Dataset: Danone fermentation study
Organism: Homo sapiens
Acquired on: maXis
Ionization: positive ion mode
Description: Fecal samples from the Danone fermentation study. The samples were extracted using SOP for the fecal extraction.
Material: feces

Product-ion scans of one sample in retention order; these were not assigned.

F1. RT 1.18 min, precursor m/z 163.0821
77.0327(149) / 105.0358(1000) / 112.0179(184) / 117.9798(161) / 134.9534(131) / 137.0082(155) / 139.9642(190) / 139.9845(274)
141.0137(155) / 141.0279(184) / 141.0903(119) / 149.0573(95)

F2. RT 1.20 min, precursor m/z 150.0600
89.0573(115) / 98.9752(72) / 99.0767(68) / 104.0086(230) / 105.0331(669) / 106.0125(79) / 117.0418(173) / 119.0191(94)
122.0187(180) / 126.0441(79) / 132.0027(191) / 139.0295(97) / 146.0169(101) / 148.0878(111) / 150.0630(1000)

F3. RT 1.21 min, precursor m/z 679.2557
337.1051(504) / 338.1061(47) / 365.1368(1000) / 366.1396(111)

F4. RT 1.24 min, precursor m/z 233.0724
95.0864(356) / 105.0340(945) / 131.0105(260) / 163.0017(425) / 169.1100(233) / 178.0972(356) / 182.9722(219) / 187.9209(260)
191.0154(315) / 197.0107(945) / 204.9429(247) / 209.0682(767) / 214.0795(466) / 215.0198(1000) / 216.0611(329) / 226.0363(315)
226.1548(329) / 227.9381(233)

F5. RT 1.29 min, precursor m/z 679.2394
337.1049(553) / 338.1061(136) / 365.0287(45) / 365.1356(1000) / 365.1849(44) / 366.1414(169) / 498.9857(31) / 503.9878(32)
572.5750(32) / 594.5610(30)

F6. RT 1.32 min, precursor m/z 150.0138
95.0498(181) / 105.0091(64) / 105.0327(1000) / 116.0319(92) / 126.0417(149) / 133.0694(84) / 139.0576(165) / 146.0308(96)
148.0351(120) / 150.0153(546)

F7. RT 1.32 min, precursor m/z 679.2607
337.1040(473) / 338.1097(175) / 339.1108(52) / 365.1352(1000) / 366.1382(274) / 367.1516(45)

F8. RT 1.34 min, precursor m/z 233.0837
95.0529(157) / 105.0330(1000) / 106.0349(150) / 153.0905(131) / 159.0517(105) / 163.0349(150) / 178.9964(301) / 193.0630(170)
199.1250(137) / 213.9224(137) / 215.0339(242) / 218.0699(216) / 221.0707(189)

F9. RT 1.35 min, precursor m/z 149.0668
78.0441(46) / 81.0583(36) / 95.0487(98) / 105.0327(1000) / 106.0349(46) / 116.0345(78) / 117.0361(48) / 124.9993(50)
131.9733(40) / 132.0447(56) / 134.0229(62)

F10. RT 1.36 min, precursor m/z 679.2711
139.0376(34) / 337.1055(611) / 338.1117(149) / 365.1356(1000) / 366.1392(217) / 498.5209(31) / 650.0176(31)

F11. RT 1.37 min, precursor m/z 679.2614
337.1038(508) / 338.1112(106) / 365.1364(1000) / 366.1397(221)

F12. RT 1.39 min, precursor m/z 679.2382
337.1055(530) / 338.1033(141) / 365.1364(1000) / 366.1412(277)

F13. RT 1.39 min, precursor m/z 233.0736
105.0325(565) / 107.0988(188) / 131.9651(223) / 146.0651(553) / 150.9928(388) / 170.0466(353) / 197.0186(611) / 197.1976(212)
197.8896(282) / 198.1405(200) / 209.0029(271) / 209.0787(529) / 212.2051(247) / 215.0249(1000)

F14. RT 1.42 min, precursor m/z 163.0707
75.0418(460) / 99.0354(349) / 100.0910(508) / 105.0344(1000) / 106.0356(397) / 116.9664(429) / 117.0375(587) / 125.0017(302)
130.0448(397) / 139.0494(476) / 140.0443(762)

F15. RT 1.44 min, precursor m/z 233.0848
105.0319(519) / 110.9789(338) / 131.9764(273) / 135.0783(221) / 150.9314(260) / 151.0244(234) / 155.0985(325) / 163.0873(247)
176.9374(364) / 197.0150(312) / 200.0069(273) / 207.0257(208) / 208.9721(351) / 209.0641(351) / 210.0723(325) / 211.0326(338)
215.0238(1000) / 218.0739(273)

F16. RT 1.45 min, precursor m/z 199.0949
133.0988(54) / 135.1196(70) / 151.0496(86) / 156.9702(46) / 157.9906(65) / 159.9670(59) / 169.8994(51) / 170.9703(78)
174.9691(124) / 175.8902(94) / 180.9350(73) / 181.0898(81) / 183.0923(43) / 192.9940(67) / 197.0148(167) / 199.0955(1000)

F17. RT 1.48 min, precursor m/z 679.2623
337.1031(630) / 338.1040(74) / 340.7982(32) / 365.1357(1000) / 366.1415(267) / 367.1394(59) / 402.9813(35) / 606.1494(31)

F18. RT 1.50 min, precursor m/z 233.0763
105.0311(64) / 106.0383(32) / 169.0074(46) / 170.9722(31) / 179.0038(70) / 189.2169(25) / 201.0402(27) / 203.8337(22)
209.0651(126) / 213.8353(24) / 215.0296(85) / 220.9735(24) / 224.0878(35) / 233.0785(1000)

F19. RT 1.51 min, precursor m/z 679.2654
253.1027(31) / 337.1024(442) / 338.1102(169) / 365.1359(1000) / 366.1024(42) / 366.1390(343) / 590.4611(31)

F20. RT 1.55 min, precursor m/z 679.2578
332.0327(31) / 337.0468(41) / 337.1035(455) / 338.1097(168) / 339.1156(37) / 365.1367(1000) / 366.1367(186) / 367.1346(43)

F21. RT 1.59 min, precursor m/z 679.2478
337.1045(467) / 338.1060(202) / 365.1357(1000) / 366.1381(238)

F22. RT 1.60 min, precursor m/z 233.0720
105.0339(1000) / 106.0348(138) / 160.9710(130) / 160.9904(167) / 163.9783(138) / 166.0561(413) / 169.0448(232) / 178.9896(217)
194.9525(174) / 199.1447(123) / 211.9422(217) / 212.0050(210) / 217.0219(188) / 218.0688(456) / 227.0510(210) / 228.0216(152)

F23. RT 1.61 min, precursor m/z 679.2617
337.1043(532) / 338.1060(70) / 365.1357(1000) / 366.1420(204) / 367.1384(37)

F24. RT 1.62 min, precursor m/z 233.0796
95.0505(50) / 105.0326(112) / 123.0633(26) / 134.0978(39) / 137.0920(35) / 150.9083(25) / 169.1034(27) / 171.9915(25)
176.9400(27) / 179.0005(27) / 191.0252(31) / 196.1028(26) / 197.0173(34) / 209.0663(29) / 210.9553(29) / 214.0514(32)
215.0255(88) / 233.0788(1000)

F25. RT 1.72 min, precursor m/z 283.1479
105.0318(561) / 133.0857(829) / 134.0911(781) / 137.0068(586) / 141.0869(537) / 149.0386(805) / 149.1340(537) / 179.0064(1000)
185.1426(756) / 195.1155(561) / 197.0111(805) / 198.0287(537) / 205.0034(781) / 213.0585(610) / 215.0620(537) / 220.0096(708)
223.0353(781) / 251.0859(513) / 259.0436(513) / 265.2434(610) / 266.1526(586) / 267.0538(561)

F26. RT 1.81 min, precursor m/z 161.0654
77.0387(72) / 97.9606(63) / 98.9487(52) / 103.9866(60) / 105.0372(144) / 112.0194(72) / 113.9566(80) / 119.0026(106)
119.9555(52) / 123.9907(175) / 126.0465(75) / 139.0530(129) / 140.0541(69) / 143.0357(63) / 145.0173(46) / 148.0581(69)
161.0649(1000)

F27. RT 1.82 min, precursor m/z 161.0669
97.9912(42) / 113.0379(73) / 114.1256(57) / 115.0780(51) / 125.0590(48) / 126.0423(51) / 134.9680(83) / 139.0525(66)
143.0672(64) / 145.0168(46) / 146.0237(64) / 147.0261(53) / 147.0483(59) / 159.0275(51) / 161.0637(1000)

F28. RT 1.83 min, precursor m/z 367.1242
277.0904(47) / 321.1193(115) / 322.1208(32) / 365.1373(1000)

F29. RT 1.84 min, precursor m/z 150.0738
77.0352(250) / 88.9658(85) / 99.0903(165) / 105.0322(1000) / 106.0429(89) / 116.0058(98) / 122.0588(152) / 127.9702(116)
128.0195(143) / 131.9515(89) / 132.0007(125) / 138.0415(125) / 139.9880(143) / 147.9384(103)

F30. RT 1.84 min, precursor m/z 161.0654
97.9694(108) / 100.9865(72) / 101.0006(69) / 105.0313(57) / 113.9612(57) / 127.0099(59) / 131.0004(49) / 139.0513(170)
141.9578(57) / 147.0298(44) / 151.0383(69) / 161.0646(1000)

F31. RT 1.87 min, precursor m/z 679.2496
191.1030(32) / 215.0726(31) / 292.1840(43) / 337.1031(713) / 338.1075(148) / 339.1038(58) / 348.9577(31) / 365.1335(1000)
366.1353(283) / 367.1371(60) / 395.0595(44) / 519.1125(46) / 529.0268(32) / 606.6423(30) / 611.0739(33)

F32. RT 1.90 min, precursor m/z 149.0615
77.0365(17) / 105.0340(141) / 106.0353(62) / 107.0343(17) / 124.9970(12) / 130.0115(19) / 131.9984(14) / 139.0522(20)
149.0596(1000)

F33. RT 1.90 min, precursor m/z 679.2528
171.0062(35) / 337.1036(719) / 338.1061(118) / 339.0983(39) / 365.1342(1000) / 366.1357(310) / 367.1429(40) / 636.4275(32)

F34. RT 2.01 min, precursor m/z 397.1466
141.0837(69) / 155.0834(81) / 167.0744(273) / 184.1368(87) / 195.0808(108) / 209.0809(453) / 210.0797(75) / 215.0141(105)
235.0864(138) / 258.8524(69) / 268.0836(102) / 285.0774(141) / 289.0471(138) / 306.1113(120) / 314.0580(78) / 315.0946(69)
337.1072(183) / 347.8437(75) / 349.1985(96) / 353.1161(108) / 395.1322(75) / 397.1451(1000)

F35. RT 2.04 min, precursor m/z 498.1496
115.0375(86) / 125.0603(79) / 127.0369(64) / 133.0479(144) / 153.0566(65) / 154.0579(61) / 170.0588(102) / 177.0095(52)
185.0804(1000) / 186.0855(93) / 209.0786(164) / 227.0923(77) / 237.0305(51) / 251.0907(57) / 268.0758(82) / 275.0941(54)
281.0989(100) / 317.1173(62) / 347.1313(57) / 351.1063(90) / 371.1308(55) / 498.1472(701)

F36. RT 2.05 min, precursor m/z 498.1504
115.0413(50) / 125.0575(97) / 133.0491(111) / 153.0548(122) / 170.0604(105) / 177.0036(57) / 185.0809(1000) / 197.0853(86)
209.0789(53) / 227.0922(160) / 251.1227(67) / 259.0721(60) / 268.0699(51) / 275.0679(51) / 281.1026(89) / 299.1115(64)
317.0865(76) / 337.1031(58) / 403.0924(52) / 416.1253(70) / 453.1375(130) / 498.1519(654)

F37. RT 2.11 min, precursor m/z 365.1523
117.0899(75) / 153.0526(95) / 155.0842(59) / 189.0410(69) / 211.0728(62) / 212.9897(131) / 237.0314(64) / 243.0868(72)
251.8839(64) / 253.0736(62) / 267.9396(87) / 275.0460(67) / 277.1024(59) / 306.1553(57) / 311.1081(59) / 319.1945(103)
323.0444(75) / 326.0280(64) / 336.1143(62) / 339.2249(54) / 348.7025(131) / 363.1628(1000)

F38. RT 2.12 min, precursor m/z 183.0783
97.9673(308) / 97.9900(63) / 113.9653(68) / 121.0642(61) / 126.0403(114) / 137.0967(53) / 139.0664(46) / 140.9681(58)
141.8953(46) / 141.9503(51) / 145.0181(117) / 147.0832(49) / 153.0295(80) / 159.9677(272) / 160.9713(66) / 161.0683(75)
161.0956(61) / 165.0866(63) / 172.0432(78) / 177.9834(53) / 178.9881(51) / 183.0769(1000)

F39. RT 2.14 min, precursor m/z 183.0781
97.9676(108) / 99.0615(60) / 99.0822(42) / 100.9453(85) / 113.9627(340) / 114.9631(46) / 116.9325(44) / 139.0488(68)
141.9529(52) / 145.0568(54) / 151.0367(56) / 153.0500(60) / 159.0311(68) / 159.9714(332) / 160.9701(104) / 161.0643(93)
165.0870(89) / 173.0710(64) / 183.0782(1000)

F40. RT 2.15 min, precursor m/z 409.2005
85.0319(58) / 149.0607(72) / 168.0745(56) / 179.0119(40) / 187.1062(43) / 204.9667(49) / 252.0733(41) / 264.1203(62)
287.7649(41) / 288.9943(43) / 292.0623(47) / 297.1100(47) / 341.1117(52) / 344.0742(47) / 359.0171(43) / 365.1597(40)
391.1974(294) / 392.1913(64) / 407.1447(50) / 407.1788(82) / 407.6963(62) / 409.2019(1000)

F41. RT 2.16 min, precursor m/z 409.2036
121.0680(49) / 143.9145(39) / 149.0640(64) / 201.0499(31) / 204.0371(34) / 206.9318(37) / 209.0544(33) / 211.9725(41)
243.1093(34) / 251.1237(56) / 300.0687(42) / 323.2969(31) / 358.0880(31) / 359.1339(34) / 368.4083(35) / 371.1066(38)
376.8503(48) / 377.1206(33) / 384.7756(38) / 391.1960(262) / 392.1938(102) / 409.2028(1000)

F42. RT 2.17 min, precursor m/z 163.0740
105.0335(566) / 131.1633(46) / 131.9658(49) / 134.9796(66) / 137.0081(66) / 139.9866(63) / 149.0493(97) / 160.0409(77)
163.0752(1000)

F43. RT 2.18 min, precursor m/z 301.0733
105.0682(74) / 125.0466(77) / 143.0825(63) / 147.0020(58) / 149.0584(58) / 181.0258(58) / 182.9108(96) / 183.0694(107)
187.0261(63) / 190.9406(85) / 195.0416(60) / 202.0365(110) / 207.0250(184) / 211.0611(90) / 213.0433(60) / 215.0613(63)
231.0719(88) / 267.1535(68) / 279.0475(85) / 279.1536(90) / 299.1425(68) / 301.0712(1000)

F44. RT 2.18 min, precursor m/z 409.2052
92.0504(43) / 105.0307(51) / 119.0867(46) / 197.0164(45) / 227.0863(37) / 252.9838(43) / 262.0659(34) / 296.0972(34)
313.0054(43) / 321.1256(63) / 327.0880(65) / 334.1323(35) / 351.1107(37) / 371.1026(49) / 375.1237(41) / 379.1920(38)
390.0435(37) / 391.1908(373) / 392.2043(75) / 407.0084(46) / 407.1930(212) / 409.2048(1000)

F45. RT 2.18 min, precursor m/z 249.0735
82.0782(939) / 134.0266(909) / 146.0617(727) / 148.0907(970) / 157.0516(727) / 190.0691(697) / 195.0190(576) / 197.0178(1000)
212.1354(485) / 219.0584(606) / 219.1080(758) / 227.0686(939) / 232.1023(848) / 238.0927(758) / 241.0397(848) / 243.0493(727)

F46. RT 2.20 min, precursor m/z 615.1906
301.0717(186) / 337.1043(1000) / 338.1100(137) / 339.1186(45)

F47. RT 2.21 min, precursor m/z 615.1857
301.0733(110) / 337.1044(1000) / 338.1065(131)

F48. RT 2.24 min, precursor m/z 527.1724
121.0933(49) / 141.0540(37) / 162.0660(37) / 220.0629(56) / 267.0507(53) / 267.1168(38) / 271.0462(43) / 281.1349(52)
283.1520(111) / 299.1309(40) / 301.0743(42) / 319.1167(40) / 329.0793(72) / 329.1083(38) / 337.1072(104) / 338.1115(62)
339.1068(49) / 399.0826(38) / 419.9619(41) / 427.0266(37) / 510.1707(38) / 527.1731(1000)

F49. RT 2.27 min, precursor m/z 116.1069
101.9501(136) / 116.1072(1000)

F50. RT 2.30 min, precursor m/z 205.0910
105.0234(59) / 121.0649(46) / 124.9955(43) / 139.0509(67) / 144.0602(56) / 148.9906(54) / 149.0925(59) / 160.0760(76)
161.0729(78) / 161.1215(54) / 165.1103(59) / 174.0445(63) / 181.0389(46) / 181.0606(54) / 183.0787(232) / 187.0932(46)
188.0361(59) / 193.0642(63) / 195.0527(56) / 196.0173(50) / 201.0278(48) / 205.0930(1000)

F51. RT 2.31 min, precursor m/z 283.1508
83.0841(21) / 84.9611(21) / 97.0675(21) / 105.0334(35) / 116.9863(18) / 132.0422(23) / 150.0615(21) / 161.0705(28)
183.1243(26) / 185.1540(19) / 207.0632(19) / 210.1241(23) / 215.0175(32) / 224.8203(26) / 225.9565(30) / 247.1221(21)
251.1292(32) / 265.1434(139) / 266.1365(19) / 267.1254(23) / 281.1366(76) / 283.1503(1000)

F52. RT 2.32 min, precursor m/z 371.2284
87.0450(213) / 89.0603(905) / 90.0515(115) / 110.0721(112) / 131.0721(142) / 133.0849(1000) / 161.0552(101) / 164.0748(125)
167.0363(101) / 177.1101(257) / 183.1058(98) / 186.0725(118) / 215.0750(101) / 221.1384(220) / 235.0403(112) / 249.1370(91)
273.0475(98) / 280.1124(101) / 284.1726(108) / 292.3616(155) / 369.1455(91) / 371.2230(868)

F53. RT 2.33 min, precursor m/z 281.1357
124.0869(102) / 137.0601(43) / 167.0682(42) / 167.9834(43) / 178.9997(36) / 186.0368(47) / 193.0517(38) / 200.1164(36)
206.0370(39) / 207.0635(38) / 215.0289(38) / 240.9107(43) / 249.0788(46) / 251.0761(78) / 261.0733(38) / 265.1382(90)
270.0760(77) / 272.8295(51) / 273.0727(44) / 279.0851(67) / 279.1199(55) / 281.1348(1000)

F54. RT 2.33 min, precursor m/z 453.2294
124.0465(67) / 129.0630(56) / 141.0769(91) / 167.0691(78) / 185.0280(58) / 191.1145(78) / 197.0181(62) / 207.0583(73)
215.0156(86) / 224.9849(56) / 233.0855(56) / 241.0661(60) / 261.0673(80) / 268.0802(62) / 321.0912(60) / 405.4791(78)
423.0804(56) / 435.2193(278) / 436.2175(142) / 450.9719(56) / 451.2180(269) / 453.2303(1000)

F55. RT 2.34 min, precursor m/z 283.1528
87.0784(23) / 99.0420(47) / 119.0902(23) / 123.0794(25) / 133.0290(44) / 162.1075(33) / 182.0529(34) / 182.0840(37)
183.0927(27) / 213.0608(28) / 236.9789(33) / 240.9206(42) / 247.1034(34) / 247.1331(26) / 259.0496(28) / 262.1066(28)
265.1001(48) / 265.1392(120) / 266.1556(31) / 279.0869(53) / 281.1326(161) / 283.1515(1000)

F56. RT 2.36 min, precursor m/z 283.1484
77.0326(244) / 99.0480(397) / 105.0354(206) / 109.0627(206) / 128.0565(198) / 139.0800(214) / 150.0648(198) / 175.1169(244)
176.9971(282) / 210.9816(244) / 215.0526(313) / 229.1222(191) / 235.1528(183) / 236.0503(229) / 237.1517(252) / 265.1418(1000)
266.1431(237) / 270.0867(198) / 274.1053(206) / 274.1456(397) / 277.9793(267) / 281.1386(679)

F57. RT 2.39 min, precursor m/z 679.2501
337.1040(487) / 338.1086(122) / 339.1062(34) / 339.1396(33) / 365.1362(1000) / 366.1433(146)

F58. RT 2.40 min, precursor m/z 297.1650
97.0641(78) / 105.0336(83) / 109.1044(72) / 127.1168(72) / 135.0386(81) / 172.0647(92) / 211.9420(83) / 212.0982(69)
219.0580(72) / 245.0318(83) / 245.1609(106) / 246.0870(72) / 250.0773(67) / 252.0561(75) / 257.0681(78) / 257.2505(69)
259.0840(78) / 264.9992(67) / 265.2385(78) / 278.1478(161) / 295.1533(122) / 297.1661(1000)

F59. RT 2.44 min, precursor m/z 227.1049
107.0840(450) / 111.1152(583) / 121.1057(467) / 124.0828(400) / 131.0795(467) / 135.0799(433) / 151.1090(667) / 157.0639(467)
161.0892(450) / 163.9324(450) / 165.0904(450) / 169.0663(483) / 181.9467(533) / 183.0763(1000) / 189.0416(467) / 190.0330(417)
191.0490(500) / 204.9888(467) / 205.0718(533) / 206.0970(800) / 209.1546(850) / 209.9936(450)

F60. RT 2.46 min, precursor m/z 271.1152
117.0544(18) / 134.9726(18) / 159.0692(18) / 173.1363(21) / 184.0729(25) / 185.8161(23) / 194.1279(19) / 197.1293(18)
204.0364(19) / 207.1319(24) / 209.1106(19) / 211.0117(21) / 213.1111(27) / 229.0117(64) / 247.0269(142) / 248.0433(29)
260.9164(21) / 261.2448(19) / 265.0345(57) / 266.0354(22) / 267.0352(34) / 271.1144(1000)

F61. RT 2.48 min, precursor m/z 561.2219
195.0330(42) / 213.0438(216) / 231.0535(381) / 249.0644(330) / 250.0715(36) / 337.1019(47) / 387.1329(1000) / 388.1349(164)
405.1452(69) / 527.1566(35)

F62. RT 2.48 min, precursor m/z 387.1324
141.0670(62) / 149.0954(132) / 171.0327(64) / 181.0515(60) / 191.1503(110) / 209.1566(140) / 211.1008(64) / 213.0434(299)
219.0535(74) / 220.1049(102) / 225.1155(78) / 227.1652(68) / 231.0542(679) / 232.0555(108) / 249.0654(686) / 256.9741(64)
261.8282(66) / 267.0817(81) / 291.1176(64) / 308.0844(78) / 385.2271(100) / 387.1311(1000)

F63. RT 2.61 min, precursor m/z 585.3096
151.1092(102) / 181.0483(112) / 195.0218(83) / 231.0329(80) / 235.0723(112) / 251.0890(102) / 267.1588(172) / 268.1635(157)
272.1081(83) / 281.1355(137) / 325.1993(137) / 326.2148(83) / 337.1062(578) / 337.1408(172) / 338.1069(213) / 339.1367(102)
409.0981(83) / 437.0875(85) / 567.2978(585) / 568.2974(93) / 583.1718(105) / 585.3138(1000)
